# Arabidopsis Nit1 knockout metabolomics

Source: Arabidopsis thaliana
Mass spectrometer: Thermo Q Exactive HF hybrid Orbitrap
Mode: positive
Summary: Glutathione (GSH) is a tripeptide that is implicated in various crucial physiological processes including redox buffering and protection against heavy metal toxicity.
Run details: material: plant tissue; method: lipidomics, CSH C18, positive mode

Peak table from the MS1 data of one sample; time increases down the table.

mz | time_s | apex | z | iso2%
743.6822 | 500 | 2.3e6 | - | -
391.3363 | 500 | 2.1e6 | - | -
721.9927 | 500 | 2.1e6 | 1 | -
711.4093 | 500 | 1.9e6 | - | -
339.3050 | 500 | 1.8e6 | 1 | -
489.4462 | 500 | 1.6e6 | 1 | -
491.4616 | 500 | 1.6e6 | 1 | -
712.6422 | 500 | 1.6e6 | 1 | -
219.2110 | 500 | 1.6e6 | - | -
693.7982 | 500 | 1.5e6 | - | -
475.4304 | 500 | 1.4e6 | - | -
740.6968 | 500 | 1.3e6 | - | -
423.3990 | 500 | 1.3e6 | 1 | -
543.4932 | 500 | 1.2e6 | 1 | -
170.4054 | 500 | 1.1e6 | - | -
716.3174 | 500 | 1.1e6 | 1 | -
712.4027 | 500 | 1.1e6 | - | -
123.1169 | 500 | 9.5e5 | - | -
392.3399 | 500 | 9.4e5 | - | -
151.1482 | 500 | 9.3e5 | - | -
694.7520 | 500 | 9.0e5 | - | -
215.1796 | 500 | 8.7e5 | - | -
741.7493 | 500 | 8.5e5 | - | -
315.3051 | 500 | 7.6e5 | - | -
737.6004 | 500 | 3.7e6 | 1 | -
863.6732 | 500 | 2.8e6 | 1 | -
457.3833 | 500 | 1.8e6 | 1 | -
571.5246 | 500 | 1.1e6 | 1 | -
180.4033 | 500 | 1.0e6 | - | -
716.3400 | 500 | 9.8e5 | - | -
121.1014 | 500 | 8.9e5 | - | -
769.4871 | 500 | 8.7e5 | - | -
261.2579 | 500 | 8.7e5 | - | -
585.5404 | 500 | 8.3e5 | - | -
170.6564 | 500 | 6.0e5 | - | -
304.2109 | 501 | 1.3e6 | - | -
214.1011 | 501 | 1.2e6 | - | -
744.6856 | 501 | 9.0e5 | - | -
717.0156 | 501 | 8.3e5 | - | -
652.5667 | 502 | 1.3e6 | 1 | -
779.5848 | 502 | 1.1e6 | - | -
784.5494 | 502 | 8.5e5 | - | -
739.6044 | 502 | 7.9e5 | - | -
367.2678 | 503 | 6.6e5 | - | -
803.7108 | 503 | 5.4e5 | - | -
1037.7640 | 503 | 8.7e5 | 1 | -
813.6594 | 503 | 7.0e5 | - | -
698.5891 | 504 | 1.6e6 | - | -
1035.2905 | 504 | 6.6e5 | - | -
1050.3578 | 504 | 1.1e6 | 1 | 79
214.1019 | 504 | 1.3e6 | - | -
214.1055 | 504 | 5.6e5 | - | -
171.1494 | 504 | 5.4e5 | - | -
245.0654 | 505 | 2.6e6 | - | -
699.5917 | 505 | 7.9e5 | - | -
1031.2906 | 505 | 3.0e6 | 1 | 72
981.3265 | 505 | 2.9e6 | - | -
245.3154 | 505 | 2.7e6 | - | -
245.5650 | 505 | 2.4e6 | 2 | -
1007.2903 | 505 | 2.2e6 | 1 | 89
1024.8032 | 505 | 1.8e6 | - | -
245.0735 | 505 | 1.7e6 | - | -
245.3235 | 505 | 1.6e6 | - | -
245.5731 | 505 | 1.5e6 | 2 | -
981.3720 | 505 | 1.5e6 | - | -
245.8149 | 505 | 1.4e6 | 2 | -
966.2564 | 505 | 1.2e6 | 1 | 39
965.2550 | 505 | 1.1e6 | - | -
245.8230 | 505 | 8.9e5 | - | -
679.6183 | 505 | 7.7e5 | - | -
697.6298 | 507 | 1.8e6 | 1 | -
719.6116 | 507 | 1.5e6 | 1 | -
1025.8062 | 507 | 1.1e6 | - | -
1029.7586 | 507 | 1.1e6 | 1 | 34
869.6634 | 507 | 5.8e5 | 1 | -
941.6527 | 507 | 3.7e6 | 1 | 23
864.7098 | 507 | 1.2e6 | 1 | -
279.1526 | 507 | 8.7e5 | - | -
658.6146 | 507 | 1.3e6 | 1 | -
163.1330 | 508 | 1.9e6 | - | -
216.1545 | 509 | 9.4e5 | - | -
638.5884 | 509 | 8.4e5 | 1 | -
216.4053 | 509 | 5.7e5 | - | -
700.6623 | 509 | 5.4e5 | 1 | -
696.6878 | 510 | 2.6e6 | 1 | 11
951.7389 | 510 | 9.1e5 | 1 | -
216.1611 | 510 | 5.6e5 | - | -
902.5892 | 510 | 5.4e5 | 1 | -
383.3313 | 510 | 5.2e5 | - | -
660.6300 | 510 | 1.1e6 | 1 | 17
708.6881 | 510 | 7.0e5 | 1 | -
746.6826 | 510 | 6.1e5 | 1 | -
795.6301 | 510 | 3.8e6 | 1 | 19
817.6120 | 510 | 3.0e6 | 1 | 16
911.6539 | 510 | 6.0e5 | - | -
197.0810 | 510 | 5.3e5 | - | -
800.7295 | 511 | 9.7e5 | - | -
918.7540 | 511 | 5.3e5 | 1 | -
214.0804 | 512 | 1.6e6 | - | -
214.0743 | 512 | 6.0e5 | - | -
